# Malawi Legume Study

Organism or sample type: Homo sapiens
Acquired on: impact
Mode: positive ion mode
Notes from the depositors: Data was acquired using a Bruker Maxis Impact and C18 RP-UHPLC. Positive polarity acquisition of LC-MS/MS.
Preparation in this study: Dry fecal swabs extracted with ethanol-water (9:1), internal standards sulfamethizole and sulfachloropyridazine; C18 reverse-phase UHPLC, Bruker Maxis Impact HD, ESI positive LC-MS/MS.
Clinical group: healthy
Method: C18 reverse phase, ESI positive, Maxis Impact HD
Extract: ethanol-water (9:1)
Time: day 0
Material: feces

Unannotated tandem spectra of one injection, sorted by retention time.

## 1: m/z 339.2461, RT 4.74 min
Top (50-100%) | 337.105
High (15-50%) | 85.027
Mid (4-15%) | 81.031, 86.004, 112.111, 119.080, 171.097, 214.067, 237.924, 240.199, 250.978, 253.190, 287.107, 292.161, 296.166, 298.029, 306.264, 311.999, 317.099, 317.265, 321.256, 322.242, 324.094, 333.672, 337.029, 337.061, 337.160

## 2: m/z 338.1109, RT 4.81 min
Top (50-100%) | 313.134, 329.184, 338.113
High (15-50%) | 123.081, 131.013, 144.097, 159.022, 193.123, 203.058, 204.885, 233.033, 235.167, 239.119, 239.177, 247.025, 264.058, 281.232, 289.032, 294.971, 298.276, 306.087, 316.139, 320.166, 321.170, 327.188, 333.152

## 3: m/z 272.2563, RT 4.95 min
Top (50-100%) | 272.256
High (15-50%) | 254.245
Mid (4-15%) | 95.014, 95.053, 162.116, 179.015, 186.005, 192.194, 205.006, 209.032, 210.218, 212.090, 224.208, 224.938, 226.253, 228.980, 229.093, 247.082, 251.151, 251.995, 263.081, 269.084

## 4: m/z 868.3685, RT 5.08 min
Top (50-100%) | 453.169
High (15-50%) | 454.171
Mid (4-15%) | 120.084, 173.118, 228.853, 241.054, 289.069, 313.267, 397.034, 437.196, 438.196, 453.112, 455.166, 456.187, 456.890, 539.050, 580.740, 722.377, 767.005, 770.064, 785.002, 831.976, 853.880, 865.151
Low (0-4%) | 185.037, 353.074, 373.975, 454.222

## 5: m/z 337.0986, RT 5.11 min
Top (50-100%) | 147.082, 158.007, 220.012, 245.964, 251.980, 298.897, 320.172
High (15-50%) | 99.982, 131.001, 147.998, 162.100, 167.824, 189.946, 192.054, 241.020, 263.968, 265.872, 270.969, 276.976, 281.869, 291.021, 302.025, 308.991, 319.173, 332.976, 335.110, 335.225

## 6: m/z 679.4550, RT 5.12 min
Top (50-100%) | 679.461
Mid (4-15%) | 77.037, 140.992, 184.070, 186.061, 214.104, 313.289, 388.897, 401.293, 420.920, 424.836, 432.157, 437.204, 449.198, 461.453, 524.692, 588.382, 595.093, 632.972, 657.007
Low (0-4%) | 176.133, 197.129, 315.018, 341.098, 477.172, 486.801, 558.018, 639.601

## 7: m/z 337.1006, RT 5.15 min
Top (50-100%) | 337.102
Mid (4-15%) | 99.983, 122.075, 130.048, 158.923, 164.084, 168.867, 175.036, 180.077, 208.983, 215.131, 227.953, 236.010, 237.896, 241.071, 244.961, 263.207, 277.031, 290.953, 296.206, 310.866, 310.925, 318.655, 318.693, 329.191, 331.206, 335.222
Low (0-4%) | 263.243

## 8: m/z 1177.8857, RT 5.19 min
Top (50-100%) | 357.280
High (15-50%) | 358.282, 785.594
Mid (4-15%) | 375.290, 786.597
Low (0-4%) | 247.168, 275.201, 339.269, 359.285, 376.294, 787.602

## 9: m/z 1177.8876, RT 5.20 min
Top (50-100%) | 357.280
High (15-50%) | 358.282, 785.594, 786.597
Mid (4-15%) | 375.290, 787.601
Low (0-4%) | 275.202, 339.271, 359.287, 376.292

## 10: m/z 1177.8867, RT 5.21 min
Top (50-100%) | 357.279
High (15-50%) | 358.283, 785.595, 786.597
Mid (4-15%) | 375.290, 787.605
Low (0-4%) | 215.178, 275.203, 339.271, 359.284, 376.288

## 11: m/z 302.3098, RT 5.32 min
Top (50-100%) | 302.305
Mid (4-15%) | 88.076, 93.067, 121.068, 133.102, 159.041, 177.084, 185.052, 190.990, 212.916, 218.046, 224.168, 257.070, 264.116, 265.221, 278.960, 283.279, 284.155, 284.291, 286.925, 300.289
Low (0-4%) | 214.985, 226.875, 247.121

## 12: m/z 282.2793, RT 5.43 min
Top (50-100%) | 282.281
Mid (4-15%) | 81.073, 82.064, 83.085, 90.975, 95.075, 119.087, 137.137, 144.102, 167.147, 184.073, 206.008, 225.992, 232.950, 245.226, 249.155, 252.264, 253.274, 264.125, 264.270, 265.002, 265.238, 265.265, 269.037, 272.138, 274.024
Low (0-4%) | 121.102, 148.897

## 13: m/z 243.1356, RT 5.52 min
Top (50-100%) | 243.136
Mid (4-15%) | 104.977, 105.071, 128.961, 137.132, 148.065, 162.112, 185.077, 186.123, 195.187, 207.135, 210.131, 213.153, 219.050, 221.999, 225.189, 226.964, 227.053, 228.201, 230.043

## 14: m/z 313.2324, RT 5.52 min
Top (50-100%) | 149.058, 313.234
Mid (4-15%) | 87.042, 91.051, 99.079, 140.076, 149.099, 177.144, 178.988, 181.149, 187.106, 213.128, 213.178, 245.072, 247.207, 256.055, 270.050, 277.223, 285.949, 290.911, 290.987, 293.213, 294.277, 308.911, 310.930

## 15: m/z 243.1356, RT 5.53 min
Top (50-100%) | 243.137
Mid (4-15%) | 104.999, 125.059, 175.038, 179.990, 199.028, 200.140, 235.128, 241.138
Low (0-4%) | 123.039, 135.000, 167.000, 178.897, 191.130, 196.966, 197.005

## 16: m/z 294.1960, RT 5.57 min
Top (50-100%) | 203.114, 294.197
High (15-50%) | 112.028, 149.009, 223.050, 275.152
Mid (4-15%) | 99.020, 105.071, 109.101, 121.033, 131.002, 137.053, 150.881, 167.020, 174.984, 180.071, 203.084, 204.116, 212.117, 216.022, 239.135, 257.217, 259.092, 276.158
Low (0-4%) | 150.097, 178.981, 250.148, 258.208

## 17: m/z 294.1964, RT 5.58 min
Top (50-100%) | 203.112, 294.198
High (15-50%) | 112.029, 275.158
Mid (4-15%) | 85.028, 99.021, 127.109, 130.066, 131.008, 137.049, 138.061, 149.014, 159.030, 164.150, 167.020, 174.136, 204.115, 212.218, 219.043, 223.052, 237.143, 252.170, 255.107, 257.211, 257.967, 265.136, 277.167, 278.185

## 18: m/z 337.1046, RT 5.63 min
Top (50-100%) | 337.104
Mid (4-15%) | 103.078, 112.993, 125.015, 134.070, 185.047, 249.180, 256.160, 261.097, 273.032, 329.174, 330.181, 331.209, 335.160, 335.192
Low (0-4%) | 147.870, 192.014, 255.974, 277.112, 296.064, 335.299

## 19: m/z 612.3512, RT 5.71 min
Top (50-100%) | 188.091, 313.274
High (15-50%) | 140.071, 206.103, 528.311, 532.300, 598.337
Mid (4-15%) | 94.063, 124.071, 152.067, 170.077, 220.033, 224.127, 294.074, 314.281, 344.100, 360.066, 386.098, 454.290, 493.334, 514.314, 515.836, 533.319, 562.316, 580.296, 580.333, 594.350, 612.352

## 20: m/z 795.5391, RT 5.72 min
Top (50-100%) | 795.541
Mid (4-15%) | 538.525
Low (0-4%) | 118.091, 131.970, 188.993, 196.900, 271.147, 277.914, 303.106, 339.089, 355.127, 376.011, 417.242, 437.084, 479.238, 490.002, 519.021, 522.976, 545.302, 575.954, 577.023, 589.418, 611.070, 611.232, 626.670, 687.203, 711.047, 778.236

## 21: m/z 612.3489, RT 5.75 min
Top (50-100%) | 188.091, 313.270, 532.307
High (15-50%) | 142.943, 152.071, 528.310, 580.331, 595.364, 598.343, 612.354
Mid (4-15%) | 95.049, 116.072, 122.056, 128.076, 136.077, 170.080, 179.067, 202.025, 206.101, 268.074, 472.083, 505.545, 533.313, 541.214, 568.190, 581.338, 594.341, 598.305

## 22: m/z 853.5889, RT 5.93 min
Top (50-100%) | 853.593
Mid (4-15%) | 332.218, 340.140, 341.062, 367.153, 413.184, 454.263, 466.159, 510.234, 560.090, 735.895, 801.479
Low (0-4%) | 86.100, 184.079, 232.073, 270.991, 286.973, 405.208, 419.173, 457.200, 460.254, 489.699, 500.869, 525.702, 557.184, 588.361, 738.562, 750.044

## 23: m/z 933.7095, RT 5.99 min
Top (50-100%) | 355.215, 635.459
High (15-50%) | 337.204, 338.209, 356.218, 373.231, 636.461
Mid (4-15%) | 261.104, 319.193, 343.225, 374.226, 637.462
Low (0-4%) | 186.073, 231.093, 243.090, 320.200, 343.074, 357.215, 359.211, 485.239, 596.402, 635.291, 636.381, 637.408

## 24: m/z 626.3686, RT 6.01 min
Top (50-100%) | 623.037
High (15-50%) | 542.331, 624.037
Mid (4-15%) | 97.102, 110.062, 122.061, 181.026, 189.100, 206.102, 212.915, 220.048, 243.942, 246.926, 267.943, 271.934, 285.956, 327.288, 330.960, 337.201, 339.288, 343.229, 392.990, 457.981, 476.989, 541.018, 571.821, 590.345, 626.371

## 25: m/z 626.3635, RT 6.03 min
Top (50-100%) | 623.033
High (15-50%) | 624.038
Mid (4-15%) | 140.071, 152.070, 154.088, 188.092, 206.103, 220.034, 245.936, 247.931, 269.935, 274.922, 286.955, 291.940, 317.043, 337.104, 339.292, 541.002, 542.330, 543.323, 572.343, 573.332, 590.303, 590.332, 608.373, 609.384, 622.047, 623.327

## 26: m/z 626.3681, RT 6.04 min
Top (50-100%) | 623.033
High (15-50%) | 542.327, 590.341, 624.033, 626.369
Mid (4-15%) | 152.073, 188.088, 220.040, 245.942, 250.913, 269.932, 290.922, 313.274, 331.959, 340.303, 540.037, 541.021, 543.328, 544.353, 559.030, 572.339, 573.350, 574.352, 594.259, 608.362, 622.029, 622.900, 623.402

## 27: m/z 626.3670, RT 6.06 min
Top (50-100%) | 623.034
High (15-50%) | 624.030
Mid (4-15%) | 122.059, 125.079, 140.075, 152.064, 182.973, 188.093, 245.946, 257.227, 290.947, 292.299, 292.921, 329.953, 339.293, 351.962, 376.416, 393.973, 394.962, 542.321, 559.014, 560.010, 572.328, 591.289, 608.358, 612.389, 622.033, 626.374

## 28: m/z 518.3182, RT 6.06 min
Top (50-100%) | 184.075, 518.323
High (15-50%) | 104.105, 459.251, 460.260
Mid (4-15%) | 91.016, 105.108, 146.983, 178.106, 195.006, 236.125, 273.994, 277.132, 302.062, 310.286, 313.276, 326.095, 351.144, 379.242, 446.073, 451.048, 477.218, 486.779, 496.347, 497.036, 502.332, 515.315, 516.317

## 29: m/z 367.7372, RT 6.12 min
Top (50-100%) | 184.075, 275.153, 277.153
High (15-50%) | 240.098, 276.161, 286.159, 293.162, 297.164, 303.149
Mid (4-15%) | 104.105, 130.031, 136.929, 154.946, 162.953, 167.045, 180.954, 198.972, 210.967, 257.140, 258.047, 268.147, 276.863, 285.142, 285.916, 294.171, 314.066, 321.154, 338.309

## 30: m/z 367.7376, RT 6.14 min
Top (50-100%) | 184.073, 275.153, 277.157
High (15-50%) | 104.108, 112.993, 118.920, 124.091, 124.999, 162.946, 168.040, 172.951, 180.956, 185.079, 192.958, 198.971, 228.978, 268.152, 276.149, 278.160, 286.161, 293.164, 297.165, 303.147, 313.208, 314.073, 321.162, 331.230, 366.131
